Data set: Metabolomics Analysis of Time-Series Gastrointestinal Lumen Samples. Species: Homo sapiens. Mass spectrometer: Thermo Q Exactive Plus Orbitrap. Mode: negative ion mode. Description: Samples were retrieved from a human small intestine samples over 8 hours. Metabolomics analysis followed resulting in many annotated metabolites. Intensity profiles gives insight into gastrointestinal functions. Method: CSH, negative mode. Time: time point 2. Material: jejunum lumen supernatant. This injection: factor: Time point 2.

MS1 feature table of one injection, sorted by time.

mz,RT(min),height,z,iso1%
118.9679,5.39,5.6e4,-,-
358.9938,5.40,1.8e5,-,-
396.9292,5.40,1.7e5,-,-
387.0248,5.40,1.1e5,-,-
116.0239,5.41,9.9e4,-,-
143.0234,5.41,5.6e4,-,-
213.0890,5.41,1.8e5,-,-
119.0234,5.41,5.5e4,-,-
374.8934,5.43,1.1e5,-,-
284.9894,5.43,1.1e5,-,-
254.9600,5.44,2.0e5,-,-
171.1376,5.44,1.3e5,-,-
268.9002,5.44,1.1e5,-,-
213.0185,5.45,1.6e5,-,-
199.1692,5.45,1.1e5,-,-
146.0232,5.45,1.0e5,-,-
227.2006,5.45,9.9e4,-,-
240.9445,5.45,9.3e4,-,-
288.9076,5.45,2.4e5,-,-
344.9778,5.45,1.2e5,-,-
215.0807,5.45,1.1e5,-,-
336.9630,5.45,6.3e4,-,-
116.9328,5.45,5.7e4,-,-
114.9347,5.46,1.0e5,-,-
409.2432,5.46,5.7e4,-,-
292.9450,5.47,1.0e5,-,-
157.0143,5.48,9.9e4,-,-
1173.7568,5.49,1.7e5,1,94
440.9473,5.50,5.4e4,-,-
393.2830,5.50,1.8e5,-,-
137.0259,5.51,1.4e5,-,-
322.9473,5.51,5.7e4,-,-
536.3940,5.51,4.0e5,1,41
135.0341,5.51,2.5e5,-,-
419.3184,5.51,1.5e5,-,-
236.9703,5.51,6.6e4,-,-
947.8041,5.52,3.2e5,1,67
118.3520,5.52,2.7e5,-,-
118.6003,5.52,1.8e5,-,-
118.6026,5.52,7.9e4,-,-
127.3438,5.52,7.9e4,-,-
211.0659,5.52,7.6e4,-,-
142.0031,5.52,6.0e4,-,-
464.3289,5.53,2.0e5,-,-
172.9526,5.53,6.8e4,-,-
242.9843,5.54,6.3e4,-,-
157.0143,5.54,5.5e4,-,-
516.4039,5.54,1.9e5,-,-
1211.7480,5.54,1.8e5,1,74
156.9795,5.55,6.3e4,-,-
366.9922,5.55,5.5e4,-,-
382.9139,5.55,1.2e5,-,-
212.0994,5.56,2.2e5,-,-
311.1676,5.56,1.6e5,-,-
215.0814,5.56,1.1e5,-,-
412.9166,5.56,5.7e4,-,-
393.2835,5.57,2.0e5,-,-
344.9290,5.57,1.3e5,-,-
344.1344,5.57,1.2e5,-,-
330.9987,5.57,1.1e5,-,-
316.9830,5.58,5.5e4,-,-
211.2255,5.59,3.1e5,-,-
212.9266,5.59,3.1e5,-,-
300.9115,5.59,1.1e5,-,-
370.8672,5.60,1.2e5,-,-
292.9449,5.60,1.1e5,-,-
218.9624,5.61,5.6e4,-,-
508.3471,5.61,5.5e4,-,-
135.0342,5.62,2.4e5,-,-
115.9191,5.62,1.1e5,-,-
284.9893,5.62,5.8e4,-,-
336.9629,5.63,6.4e4,-,-
334.1055,5.63,5.5e4,-,-
118.0282,5.63,1.8e5,-,-
212.0449,5.63,1.8e5,-,-
439.2819,5.64,1.0e5,-,-
119.9454,5.64,6.4e4,-,-
447.2168,5.65,1.0e5,-,-
276.9419,5.65,6.0e4,-,-
314.9267,5.65,2.2e5,-,-
297.9965,5.66,1.6e5,-,-
572.4797,5.66,1.3e5,-,-
281.2477,5.67,1.7e5,-,-
146.9643,5.67,1.1e5,-,-
129.0905,5.68,9.7e4,-,-
171.1376,5.68,1.7e5,-,-
214.1266,5.68,5.6e4,-,-
138.0181,5.69,5.6e4,-,-
135.0342,5.69,2.3e5,-,-
254.9600,5.69,1.7e5,-,-
300.9112,5.69,1.2e5,-,-
396.9295,5.69,1.1e5,-,-
236.9703,5.69,1.0e5,-,-
227.2006,5.70,1.0e5,-,-
374.8934,5.70,1.0e5,-,-
387.0248,5.70,1.0e5,-,-
201.0241,5.70,5.8e4,-,-
240.9445,5.71,1.2e5,-,-
213.0198,5.71,1.7e5,-,-
119.9454,5.71,5.4e4,-,-
